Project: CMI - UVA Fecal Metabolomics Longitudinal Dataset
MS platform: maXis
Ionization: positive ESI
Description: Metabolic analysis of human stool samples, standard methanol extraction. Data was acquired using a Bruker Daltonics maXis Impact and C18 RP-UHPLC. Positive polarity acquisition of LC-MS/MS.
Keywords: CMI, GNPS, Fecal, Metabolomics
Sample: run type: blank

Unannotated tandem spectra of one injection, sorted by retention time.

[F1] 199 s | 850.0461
```
Mz 808.0005 Int 100
Mz 809.0056 Int 25
Mz 227.9329 Int 22
Mz 245.9370 Int 21
Mz 246.9171 Int 20
Mz 675.9825 Int 15
Mz 319.9326 Int 15
Mz 850.0538 Int 12
Mz 175.9925 Int 11
Mz 370.9861 Int 10
Mz 563.9613 Int 10
Mz 340.9234 Int 9
Mz 807.9199 Int 8
Mz 155.9798 Int 8
Mz 625.3706 Int 8
Mz 167.9368 Int 8
Mz 228.9109 Int 8
Mz 362.8692 Int 8
Mz 147.9555 Int 7
Mz 343.9428 Int 7
Mz 405.8369 Int 7
Mz 471.0029 Int 7
```

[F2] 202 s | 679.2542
```
Mz 365.1369 Int 100
Mz 337.1035 Int 47
Mz 366.1386 Int 22
Mz 197.0061 Int 11
Mz 256.8606 Int 9
Mz 568.0452 Int 9
Mz 243.1074 Int 9
Mz 221.1405 Int 9
Mz 437.9967 Int 8
Mz 282.9917 Int 8
Mz 296.9912 Int 8
Mz 365.0708 Int 8
Mz 384.3405 Int 8
Mz 551.9668 Int 8
Mz 579.4081 Int 8
Mz 439.9473 Int 7
Mz 487.0794 Int 7
Mz 164.0251 Int 7
Mz 178.9985 Int 7
Mz 295.0494 Int 7
Mz 603.0086 Int 7
Mz 331.1136 Int 7
```

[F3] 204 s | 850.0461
```
Mz 808.0051 Int 100
Mz 808.9935 Int 20
Mz 248.9158 Int 12
Mz 228.9033 Int 9
Mz 247.9320 Int 9
Mz 164.9588 Int 8
Mz 655.9744 Int 8
Mz 319.9338 Int 7
Mz 232.9204 Int 7
Mz 501.8923 Int 7
Mz 504.5981 Int 7
Mz 272.9376 Int 6
Mz 675.9954 Int 6
Mz 171.9951 Int 6
Mz 225.9339 Int 6
Mz 165.0160 Int 6
Mz 190.9471 Int 6
Mz 529.0405 Int 5
Mz 284.0064 Int 5
Mz 220.9056 Int 5
Mz 227.9252 Int 5
Mz 317.1445 Int 5
```

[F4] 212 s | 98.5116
```
Mz 87.0046 Int 100
Mz 88.0238 Int 54
Mz 96.0086 Int 45
Mz 86.0067 Int 27
Mz 77.9969 Int 21
```

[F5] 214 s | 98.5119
```
Mz 87.0049 Int 100
Mz 96.0099 Int 72
Mz 96.5274 Int 54
Mz 89.5129 Int 36
Mz 87.5250 Int 31
Mz 88.0031 Int 29
Mz 98.5116 Int 25
```

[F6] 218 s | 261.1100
```
Mz 261.1066 Int 100
Mz 160.9906 Int 27
Mz 139.0726 Int 17
Mz 199.0092 Int 17
Mz 125.0355 Int 16
Mz 143.0606 Int 15
Mz 158.1180 Int 14
Mz 227.0433 Int 14
Mz 250.9806 Int 13
Mz 193.0048 Int 13
Mz 215.0058 Int 12
Mz 127.0289 Int 11
Mz 155.0150 Int 11
Mz 245.0851 Int 10
Mz 146.9786 Int 10
Mz 196.9810 Int 10
Mz 225.1508 Int 9
Mz 232.0736 Int 6
Mz 192.9457 Int 6
Mz 223.0480 Int 4
```

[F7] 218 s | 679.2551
```
Mz 365.1347 Int 100
Mz 337.1058 Int 53
Mz 338.1149 Int 19
Mz 439.0014 Int 13
Mz 160.9881 Int 10
Mz 479.9408 Int 9
Mz 502.0507 Int 9
Mz 190.9120 Int 9
Mz 562.8920 Int 9
Mz 425.7966 Int 8
Mz 165.1541 Int 8
Mz 617.9447 Int 8
Mz 269.1061 Int 8
Mz 312.9475 Int 8
Mz 632.7800 Int 8
Mz 404.9547 Int 7
Mz 550.8887 Int 7
Mz 638.0435 Int 7
Mz 249.0208 Int 7
Mz 366.1472 Int 7
Mz 488.0585 Int 7
Mz 209.1131 Int 6
```

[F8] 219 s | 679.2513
```
Mz 365.1356 Int 100
Mz 337.1090 Int 53
Mz 366.1431 Int 30
Mz 338.1075 Int 25
Mz 220.1151 Int 10
Mz 105.0350 Int 10
Mz 499.5415 Int 10
Mz 527.0184 Int 10
Mz 212.9138 Int 9
Mz 565.4662 Int 9
Mz 568.8804 Int 9
Mz 357.8649 Int 9
Mz 428.8812 Int 8
Mz 212.9913 Int 8
Mz 436.4359 Int 8
Mz 581.2669 Int 8
Mz 163.0755 Int 8
Mz 524.9838 Int 8
Mz 197.0119 Int 8
Mz 603.2199 Int 8
Mz 130.0608 Int 7
Mz 223.0656 Int 7
```

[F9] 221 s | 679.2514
```
Mz 365.1365 Int 100
Mz 337.1060 Int 48
Mz 366.1416 Int 31
Mz 338.1094 Int 13
Mz 107.0546 Int 9
Mz 544.0562 Int 9
Mz 215.0275 Int 8
Mz 140.0418 Int 8
Mz 494.0408 Int 8
Mz 223.9391 Int 8
Mz 84.0788 Int 7
Mz 364.8793 Int 7
Mz 480.9469 Int 7
Mz 131.0037 Int 7
Mz 367.1283 Int 7
Mz 194.0058 Int 7
Mz 485.8410 Int 6
Mz 153.0215 Int 6
Mz 544.4526 Int 6
Mz 158.9291 Int 6
Mz 133.0847 Int 6
Mz 387.4569 Int 6
```

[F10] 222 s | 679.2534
```
Mz 365.1385 Int 100
Mz 337.1089 Int 50
Mz 366.1355 Int 29
Mz 431.0369 Int 13
Mz 338.1130 Int 11
Mz 319.9669 Int 10
Mz 339.2174 Int 10
Mz 578.7238 Int 9
Mz 246.9802 Int 9
Mz 272.1270 Int 9
Mz 618.3981 Int 9
Mz 282.9788 Int 9
Mz 443.1595 Int 9
Mz 161.9957 Int 8
Mz 197.0153 Int 8
Mz 376.8936 Int 8
Mz 230.9489 Int 8
Mz 272.9156 Int 8
Mz 290.9831 Int 8
Mz 511.8845 Int 8
Mz 115.0223 Int 8
Mz 208.9389 Int 8
```

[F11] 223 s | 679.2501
```
Mz 365.1366 Int 100
Mz 337.1012 Int 79
Mz 366.1338 Int 28
Mz 338.1023 Int 20
Mz 215.0600 Int 13
Mz 231.9761 Int 10
Mz 153.0506 Int 9
Mz 193.0099 Int 9
Mz 427.0293 Int 9
Mz 231.9587 Int 8
Mz 246.9214 Int 8
Mz 467.4575 Int 8
Mz 397.9782 Int 8
Mz 165.0092 Int 8
Mz 465.8402 Int 7
Mz 267.0240 Int 7
Mz 274.9630 Int 7
Mz 397.0222 Int 7
Mz 416.0938 Int 7
Mz 284.8127 Int 7
Mz 455.0201 Int 6
Mz 455.3693 Int 6
```

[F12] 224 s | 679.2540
```
Mz 365.1371 Int 100
Mz 337.1066 Int 41
Mz 366.1539 Int 13
Mz 505.0183 Int 10
Mz 403.1202 Int 10
Mz 586.5232 Int 10
Mz 148.9414 Int 9
Mz 223.0681 Int 9
Mz 330.9527 Int 9
Mz 278.7984 Int 9
Mz 439.2891 Int 9
Mz 562.9897 Int 8
Mz 209.9348 Int 8
Mz 380.0017 Int 8
Mz 239.0125 Int 8
Mz 638.0503 Int 8
Mz 563.8564 Int 8
Mz 243.0685 Int 7
Mz 558.4891 Int 7
Mz 215.9310 Int 7
Mz 267.0497 Int 7
Mz 254.0146 Int 7
```

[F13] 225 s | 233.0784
```
Mz 233.0764 Int 100
Mz 197.0091 Int 13
Mz 84.9582 Int 11
Mz 144.9753 Int 8
Mz 191.9945 Int 8
Mz 132.9346 Int 7
Mz 219.0285 Int 7
Mz 231.1264 Int 7
Mz 112.0755 Int 7
Mz 112.9907 Int 7
Mz 163.0261 Int 6
Mz 117.0003 Int 6
Mz 157.0177 Int 6
Mz 160.9883 Int 6
Mz 173.0963 Int 6
Mz 105.0312 Int 5
Mz 215.0225 Int 5
Mz 169.0651 Int 5
Mz 173.0503 Int 5
Mz 178.9964 Int 4
Mz 218.0604 Int 2
```

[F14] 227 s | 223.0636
```
Mz 207.0326 Int 100
Mz 191.0004 Int 81
Mz 209.0108 Int 66
Mz 223.0608 Int 66
Mz 211.0102 Int 37
Mz 175.9769 Int 27
Mz 151.0225 Int 26
Mz 210.0127 Int 25
Mz 105.0301 Int 24
Mz 143.0872 Int 24
Mz 192.0046 Int 24
Mz 164.9889 Int 23
Mz 118.9988 Int 22
Mz 201.1262 Int 22
Mz 115.0006 Int 21
Mz 183.1480 Int 20
Mz 114.9513 Int 18
Mz 169.8259 Int 16
Mz 178.9957 Int 15
Mz 119.9600 Int 15
Mz 196.9832 Int 15
Mz 187.0104 Int 15
```

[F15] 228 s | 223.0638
```
Mz 209.0116 Int 100
Mz 223.0633 Int 98
Mz 207.0327 Int 78
Mz 190.9990 Int 67
Mz 193.0069 Int 26
Mz 210.0110 Int 23
Mz 208.0312 Int 17
Mz 178.0869 Int 16
Mz 192.0011 Int 16
Mz 211.0046 Int 14
Mz 165.0019 Int 14
Mz 194.9965 Int 14
Mz 137.0054 Int 13
Mz 148.9514 Int 13
Mz 103.9247 Int 13
Mz 196.9881 Int 13
Mz 166.9857 Int 12
Mz 195.9959 Int 12
Mz 219.0032 Int 12
Mz 84.9588 Int 12
Mz 162.9717 Int 12
Mz 165.9733 Int 12
```

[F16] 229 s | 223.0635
```
Mz 223.0646 Int 100
Mz 207.0320 Int 41
Mz 209.0113 Int 40
Mz 105.0326 Int 30
Mz 190.9986 Int 29
Mz 208.0275 Int 18
Mz 97.0649 Int 16
Mz 97.9681 Int 12
Mz 137.0097 Int 12
Mz 162.9711 Int 11
Mz 190.0032 Int 10
Mz 143.9596 Int 9
Mz 185.0481 Int 9
Mz 132.0410 Int 9
Mz 209.9492 Int 9
Mz 96.9351 Int 9
Mz 85.1108 Int 8
Mz 151.0211 Int 8
Mz 159.9678 Int 8
Mz 163.0293 Int 8
Mz 152.9845 Int 8
Mz 159.0044 Int 8
```

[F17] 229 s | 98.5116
```
Mz 96.0062 Int 100
Mz 96.0348 Int 54
Mz 87.0618 Int 40
Mz 94.0256 Int 16
```

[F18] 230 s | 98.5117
```
Mz 85.0236 Int 100
Mz 82.0701 Int 63
Mz 82.9955 Int 50
Mz 83.0498 Int 50
Mz 87.0052 Int 22
```

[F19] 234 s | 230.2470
```
Mz 230.2505 Int 100
Mz 84.9609 Int 28
Mz 105.0341 Int 19
Mz 185.9667 Int 15
Mz 79.0537 Int 15
Mz 98.9724 Int 15
Mz 200.0310 Int 13
Mz 183.1482 Int 13
Mz 207.9245 Int 13
Mz 221.0217 Int 13
Mz 149.0559 Int 12
Mz 127.0717 Int 11
Mz 197.0112 Int 11
Mz 99.0459 Int 11
Mz 148.0861 Int 11
Mz 77.0043 Int 9
Mz 210.9130 Int 9
Mz 190.1174 Int 8
Mz 179.0117 Int 7
Mz 180.9757 Int 4
```

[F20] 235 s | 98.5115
```
Mz 87.0045 Int 100
Mz 96.0079 Int 68
Mz 77.9985 Int 32
Mz 94.9938 Int 32
Mz 88.0238 Int 29
```

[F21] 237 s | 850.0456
```
Mz 807.9955 Int 100
Mz 246.9210 Int 26
Mz 245.9360 Int 18
Mz 227.9243 Int 17
Mz 563.9714 Int 12
Mz 319.9264 Int 12
Mz 232.9331 Int 11
Mz 543.9600 Int 11
Mz 348.9805 Int 10
Mz 675.9785 Int 10
Mz 483.0051 Int 10
Mz 399.3756 Int 9
Mz 185.9425 Int 9
Mz 212.9061 Int 9
Mz 676.9908 Int 8
Mz 758.1188 Int 8
Mz 228.9109 Int 8
Mz 293.9565 Int 8
Mz 639.6415 Int 8
Mz 809.0148 Int 8
Mz 159.0607 Int 8
Mz 523.9675 Int 8
```

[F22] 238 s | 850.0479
```
Mz 808.0027 Int 100
Mz 809.0156 Int 14
Mz 319.9312 Int 12
Mz 228.9101 Int 10
Mz 810.0021 Int 8
Mz 850.0449 Int 7
Mz 245.9324 Int 7
Mz 320.9214 Int 7
Mz 140.0089 Int 6
Mz 210.9225 Int 6
Mz 246.9205 Int 6
Mz 383.0293 Int 6
Mz 250.0785 Int 6
Mz 336.0327 Int 6
Mz 254.9741 Int 6
Mz 393.0482 Int 6
Mz 175.9863 Int 5
Mz 675.9596 Int 5
Mz 361.8615 Int 5
Mz 563.9665 Int 5
Mz 314.9267 Int 5
Mz 357.9552 Int 5
```

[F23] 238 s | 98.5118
```
Mz 87.0021 Int 100
Mz 76.0184 Int 65
Mz 96.0074 Int 25
```

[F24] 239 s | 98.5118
```
Mz 85.0219 Int 100
Mz 87.0027 Int 58
Mz 96.9955 Int 48
Mz 96.0087 Int 42
```

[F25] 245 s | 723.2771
```
Mz 409.1632 Int 100
Mz 410.1665 Int 24
Mz 337.1064 Int 12
Mz 409.1090 Int 3
Mz 338.1133 Int 3
```

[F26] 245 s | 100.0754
```
Mz 100.0759 Int 100
Mz 79.0162 Int 7
```

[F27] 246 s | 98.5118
```
Mz 87.0032 Int 100
Mz 96.0075 Int 95
Mz 89.9395 Int 12
```

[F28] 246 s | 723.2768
```
Mz 409.1625 Int 100
Mz 410.1721 Int 26
Mz 337.1077 Int 25
Mz 573.0715 Int 7
Mz 327.0507 Int 7
Mz 573.0104 Int 6
Mz 386.7947 Int 6
Mz 200.9100 Int 6
Mz 274.0658 Int 5
Mz 338.1066 Int 5
Mz 361.0318 Int 5
Mz 409.0657 Int 5
Mz 347.9956 Int 5
Mz 458.5070 Int 5
Mz 249.0455 Int 5
Mz 260.0891 Int 5
Mz 343.1937 Int 5
Mz 516.9397 Int 5
Mz 555.0399 Int 4
Mz 180.9461 Int 4
Mz 380.9605 Int 4
Mz 720.3544 Int 4
```

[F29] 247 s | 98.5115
```
Mz 87.0044 Int 100
Mz 85.0259 Int 55
Mz 95.9965 Int 49
Mz 88.0054 Int 41
Mz 82.0628 Int 34
Mz 91.9483 Int 23
```

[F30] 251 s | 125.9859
```
Mz 84.9576 Int 100
Mz 79.0184 Int 14
Mz 84.9938 Int 13
Mz 110.9755 Int 12
Mz 76.0069 Int 10
Mz 103.9906 Int 10
Mz 100.9848 Int 9
Mz 85.9653 Int 9
```
